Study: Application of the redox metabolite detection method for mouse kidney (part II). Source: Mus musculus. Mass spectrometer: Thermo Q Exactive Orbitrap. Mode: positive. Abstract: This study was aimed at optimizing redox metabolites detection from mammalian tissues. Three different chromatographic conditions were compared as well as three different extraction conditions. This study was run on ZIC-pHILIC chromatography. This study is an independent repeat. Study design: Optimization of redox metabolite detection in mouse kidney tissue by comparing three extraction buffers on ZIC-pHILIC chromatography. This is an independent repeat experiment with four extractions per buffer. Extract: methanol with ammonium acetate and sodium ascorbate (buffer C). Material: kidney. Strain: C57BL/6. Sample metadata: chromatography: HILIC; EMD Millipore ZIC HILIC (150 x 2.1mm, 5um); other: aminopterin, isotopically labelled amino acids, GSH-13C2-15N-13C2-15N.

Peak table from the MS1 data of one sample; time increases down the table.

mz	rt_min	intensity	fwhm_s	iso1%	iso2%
280.150	6.99	5.3e5	22	-	-
158.045	6.99	4.2e5	18	-	-
304.102	6.99	4.0e5	18	-	-
170.102	6.99	4.0e5	19	-	-
272.089	6.99	3.8e5	15	-	-
302.160	6.99	3.3e5	19	-	-
149.023	6.99	3.2e5	161	-	-
168.065	6.99	3.0e5	49	-	-
172.099	6.99	2.8e5	19	-	-
230.139	6.99	2.4e5	27	-	-
235.092	6.99	2.3e5	18	-	-
198.124	6.99	2.1e5	21	-	-
352.171	6.99	2.1e5	15	-	-
197.053	6.99	2.0e5	18	-	-
318.154	6.99	1.8e5	22	-	-
170.078	6.99	1.5e5	19	-	-
200.122	6.99	1.4e5	21	-	-
103.050	6.99	1.3e5	21	-	-
234.134	6.99	1.1e5	22	-	-
228.050	6.99	1.0e5	18	-	-
160.060	6.99	9.4e4	42	-	-
198.112	6.99	9.2e4	30	-	-
113.060	6.99	8.6e4	39	-	-
684.202	6.99	8.2e4	16	-	-
170.085	7.02	1.2e6	21	-	-
166.072	7.02	8.0e5	39	7	-
170.100	7.02	7.6e5	21	-	-
125.071	7.02	2.7e5	90	-	-
456.162	7.02	2.1e5	15	-	-
170.032	7.02	2.0e5	18	-	-
374.959	7.02	1.2e5	15	-	-
214.948	7.02	1.0e5	15	-	-
196.097	7.02	9.8e4	15	-	-
144.138	7.02	8.5e4	37	-	-
244.118	7.02	8.4e4	39	-	-
120.065	7.04	8.6e5	24	-	-
222.145	7.04	2.1e5	13	-	-
199.069	7.04	1.8e5	21	-	-
306.180	7.04	1.8e5	13	-	-
77.091	7.04	1.4e5	19	-	-
182.022	7.04	1.3e5	21	-	-
129.102	7.04	1.3e5	18	-	-
214.056	7.04	9.4e4	9	-	-
267.038	7.07	9.6e5	22	10	43
192.074	7.07	7.0e5	16	12	-
250.038	7.07	5.2e5	19	-	-
96.068	7.07	3.0e5	19	-	-
126.102	7.07	3.0e5	19	-	-
118.082	7.07	2.6e5	24	-	-
198.052	7.07	1.8e5	12	-	-
248.069	7.07	1.1e5	18	-	-
339.176	7.07	1.1e5	24	-	-
417.079	7.07	9.7e4	12	-	-
125.084	7.07	9.4e4	13	-	-
100.039	7.07	8.7e4	13	-	-
131.162	7.07	8.2e4	16	-	-
217.118	7.09	3.7e5	46	-	-
81.045	7.09	2.3e5	10	-	-
109.076	7.09	2.3e5	18	-	-
287.160	7.09	1.7e5	16	-	-
399.090	7.09	1.4e5	10	-	-
356.218	7.09	1.1e5	15	-	-
82.052	7.09	9.5e4	13	-	-
74.097	7.09	8.6e4	15	-	-
124.100	7.12	1.1e6	19	-	-
170.083	7.12	6.1e5	21	-	-
216.123	7.12	4.0e5	34	-	-
182.190	7.12	2.6e5	39	-	-
118.083	7.12	2.5e5	15	-	-
320.116	7.12	1.2e5	13	-	-
84.081	7.12	1.2e5	16	-	-
196.001	7.12	1.1e5	18	-	-
952.708	7.12	1.0e5	6	-	-
117.102	7.12	1.0e5	9	-	-
215.158	7.12	9.2e4	30	-	-
170.067	7.12	7.9e4	13	-	-
176.092	7.14	1.0e6	18	8	13
222.043	7.14	3.5e5	22	-	-
170.153	7.14	2.5e5	12	-	-
113.107	7.14	1.3e5	25	-	-
178.123	7.14	8.9e4	40	-	-
332.170	7.17	4.4e5	18	14	-
260.124	7.17	1.7e5	22	-	-
128.953	7.17	1.3e5	31	-	-
398.203	7.17	1.1e5	19	-	-
223.049	7.17	1.1e5	21	-	-
303.155	7.17	1.0e5	28	-	-
305.134	7.17	9.9e4	16	-	-
311.073	7.17	9.2e4	16	-	-
157.122	7.17	9.1e4	10	-	-
322.055	7.19	7.4e5	22	12	-
288.203	7.19	6.5e5	27	15	-
309.129	7.19	2.4e5	22	-	-
158.100	7.19	2.1e5	33	-	-
452.176	7.19	1.8e5	10	-	-
147.047	7.19	1.5e5	15	-	-
282.050	7.19	9.3e4	13	-	-
184.060	7.19	8.9e4	22	-	-
217.154	7.22	7.3e5	19	16	-
266.076	7.22	3.8e5	18	-	-
